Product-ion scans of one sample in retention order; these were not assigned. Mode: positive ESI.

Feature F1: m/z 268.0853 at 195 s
111.0442:2
170.8046:2
171.0331:10
189.0435:4
193.0859:4
196.1118:3
215.2278:2
227.0591:38
245.0697:100
246.0731:4
263.0800:49

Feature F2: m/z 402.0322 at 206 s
109.0649:6
135.0804:2
191.1434:7
209.1541:4
213.0069:3
299.0586:17
315.0520:3
317.0695:11
333.0645:3
361.0051:20
379.0163:100
380.0190:8
397.0267:7
402.0309:3

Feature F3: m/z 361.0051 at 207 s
87.9353:8
105.9264:8
167.0416:7
183.9872:9
201.1970:8
213.0067:10
265.0835:100
299.0598:64
300.0620:10
305.3518:9
315.0554:10
317.0708:64
361.0065:47

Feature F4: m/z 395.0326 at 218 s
140.0682:4
349.0308:5
355.0454:4
367.0388:60
368.0417:6
370.0258:10
385.0494:100
386.0533:8
395.0352:4

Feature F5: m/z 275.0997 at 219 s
84.9598:9
99.9869:8
121.0648:13
139.0479:17
149.0600:16
167.0749:2
189.0435:9
210.9510:19
228.9603:8
229.9954:3
232.9280:10
243.0992:5
250.9392:4
275.0997:100

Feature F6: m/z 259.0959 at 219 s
102.9701:2
107.0490:2
121.0649:51
137.0599:10
149.0599:100
150.0637:3
165.0550:19
190.9542:2
213.0928:5
241.0858:2
259.0943:97

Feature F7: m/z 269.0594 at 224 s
56.9653:2
228.0332:8
246.0439:100
247.0470:2
264.0542:34
269.0599:2

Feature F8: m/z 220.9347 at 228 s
69.0338:2
69.0701:12
70.0734:2
90.9767:100
119.0492:10
120.0528:3
161.1324:2
174.9850:12
175.0284:3
179.0715:2
198.0009:3
202.1232:4

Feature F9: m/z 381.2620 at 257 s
71.0104:2
80.9477:3
118.1607:2
140.0681:2
182.0499:4
194.0493:2
219.9894:2
250.1121:17
381.2616:100

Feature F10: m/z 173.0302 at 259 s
72.0810:3
97.0076:2
99.0033:10
107.9503:3
122.0193:63
125.9615:3
130.0395:7
130.9664:5
132.0036:19
148.9771:10
149.9404:4
150.0143:100

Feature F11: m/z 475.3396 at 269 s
123.0415:7
209.1171:44
210.1209:17
251.1286:25
252.1298:7
269.1388:5
281.1050:6
475.3399:100

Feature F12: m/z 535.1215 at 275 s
109.1273:2
124.0870:27
160.0224:11
180.9178:3
187.0323:6
188.0402:11
201.0488:3
204.0441:4
213.0487:14
219.0915:38
244.0870:6
258.1025:14
262.9231:3
270.1010:4
276.0596:12
279.0902:32
297.3388:3
304.0894:24
305.0978:100
306.1023:11
336.0815:10
348.0794:20
350.7721:3
364.0756:19
381.1853:3
463.4748:3
491.1377:3

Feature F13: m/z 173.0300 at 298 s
97.0076:3
99.0033:10
122.0192:62
125.9611:3
130.0393:6
130.9661:4
132.0036:17
148.9770:9
149.9405:5
150.0141:100
173.0300:2

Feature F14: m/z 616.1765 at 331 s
59.0495:1
497.1446:1
498.1501:13
499.1537:1
557.1636:45
558.1674:9
616.1770:100

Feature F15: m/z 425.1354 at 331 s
86.0966:7
90.9766:73
93.1236:4
97.0003:6
220.9347:47
252.0130:5
288.9218:25
343.1941:12
345.2086:8
361.9826:5
425.1364:100

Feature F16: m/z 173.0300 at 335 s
72.0811:4
86.0966:2
90.9034:4
97.0077:3
99.0033:11
100.1121:3
122.0192:59
125.9613:4
130.0393:5
130.9667:4
132.0036:18
148.9769:12
149.9404:7
150.0142:100
173.0305:3

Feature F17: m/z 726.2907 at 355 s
122.8414:6
200.9371:5
282.2149:6
356.4044:6
367.1955:20
503.1866:100
547.1757:25

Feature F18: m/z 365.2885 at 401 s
83.0217:15
305.2555:9
306.2578:1
365.2889:100

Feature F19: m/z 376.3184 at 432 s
70.0147:3
90.9767:19
171.0383:5
250.9387:4
262.7661:4
337.9569:5
376.3184:100

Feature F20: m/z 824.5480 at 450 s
57.0703:4
86.0965:34
124.9996:6
146.9819:30
162.9560:11
184.0734:100
185.0770:4
756.5507:3

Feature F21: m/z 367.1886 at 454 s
90.9765:27
116.9721:16
116.9844:12
119.0280:7
131.0008:7
145.0159:7
158.9952:14
173.0108:47
174.9895:50
175.1974:7
177.0059:26
181.0517:8
184.8883:8
185.0102:9
189.0053:29
191.0235:7
197.0599:26
203.0209:8
303.1454:100
321.1563:55
339.1679:29
344.1740:7

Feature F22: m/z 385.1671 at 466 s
131.0004:18
140.9844:53
143.0005:23
153.9925:11
154.9998:33
157.0157:20
167.0003:29
169.0157:36
170.9946:21
174.9902:46
177.0207:19
181.0159:20
183.0315:22
184.0735:43
185.0107:19
186.9901:30
189.0057:100
191.0005:14
191.0370:14
193.0159:15
197.0109:15
201.0052:10
203.0210:11
205.0160:18
207.0321:13
209.0113:27
211.0255:21
213.0049:10
215.0197:22
217.0160:15
219.0308:10
223.0264:16
229.0539:11
237.0422:15
264.2686:13
385.1682:15

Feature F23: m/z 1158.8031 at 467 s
57.0705:3
67.0546:4
71.0860:4
81.0702:5
85.1013:4
86.0965:39
93.0693:2
95.0856:3
109.1011:2
146.9818:100
154.9322:2
451.3958:2
625.5109:14
749.5073:3
808.5744:4

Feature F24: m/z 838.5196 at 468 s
60.0811:2
71.0734:2
86.0965:32
87.0998:3
124.9998:6
146.9818:14
184.0734:100
185.0768:8
317.1707:2
655.4557:6

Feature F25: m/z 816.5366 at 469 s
60.0812:3
86.0965:12
124.9999:5
146.9818:3
184.0734:100
185.0770:11
186.0777:4

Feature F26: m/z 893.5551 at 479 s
86.0965:62
123.1247:7
130.0640:8
146.9816:100
162.9549:7
184.0732:13
477.4814:7

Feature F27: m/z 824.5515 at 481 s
57.0703:3
71.0732:3
86.0965:37
87.0998:3
124.9998:5
146.9817:20
162.9556:17
184.0733:100
185.0766:4

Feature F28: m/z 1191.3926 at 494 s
81.0697:2
86.0965:26
95.0850:3
109.1014:2
125.0000:4
146.9815:33
180.9366:3
184.0733:100
185.0765:5
278.7666:3
292.7258:3
315.2313:2
394.4341:3
953.7041:3

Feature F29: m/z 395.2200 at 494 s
116.9718:28
116.9844:15
131.0001:18
140.0002:7
143.0002:6
145.0159:20
149.0106:4
157.0164:6
158.9950:20
167.0363:14
170.9945:13
171.0311:5
173.0109:51
174.9899:65
177.0057:45
181.0522:16
184.0729:20
185.0112:20
185.0463:11
187.0265:23
189.0056:81
191.0213:19
195.0677:7
199.0261:11
203.0214:20
209.0834:20
213.0407:5
217.0373:6
264.2674:10
313.1665:33
331.1774:100
332.1813:4
349.1878:70
354.1950:11
367.1995:18
372.2059:5

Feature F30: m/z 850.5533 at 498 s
57.0704:4
60.0813:2
71.0858:2
81.0699:2
83.0858:2
86.0965:38
95.0854:5
124.9998:5
146.9817:62
162.9560:3
184.0734:100
185.0771:10
577.5189:2
599.5004:7
723.4982:2
782.5696:4

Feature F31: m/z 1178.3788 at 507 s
86.0964:21
125.0000:3
146.9816:27
184.0732:100
185.0762:3
771.1190:2
930.3815:2

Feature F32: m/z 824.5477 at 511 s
60.0811:3
86.0965:29
124.9997:4
146.9818:16
162.9557:13
184.0733:100
185.0766:4

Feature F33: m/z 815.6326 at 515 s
60.0812:2
86.0965:12
124.9998:5
184.0733:100
185.0768:15
186.0777:4

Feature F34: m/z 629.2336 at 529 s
57.0705:3
73.0471:14
91.0574:47
167.0553:5
223.0639:16
225.0420:10
285.0090:26
286.0063:6
299.0614:18
331.1023:100
332.1048:4
343.1026:39
355.0711:34
356.0711:24
371.1001:7
543.4141:5

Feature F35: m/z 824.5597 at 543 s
86.0965:27
124.9997:5
146.9819:17
162.9554:7
184.0733:100
185.0775:7
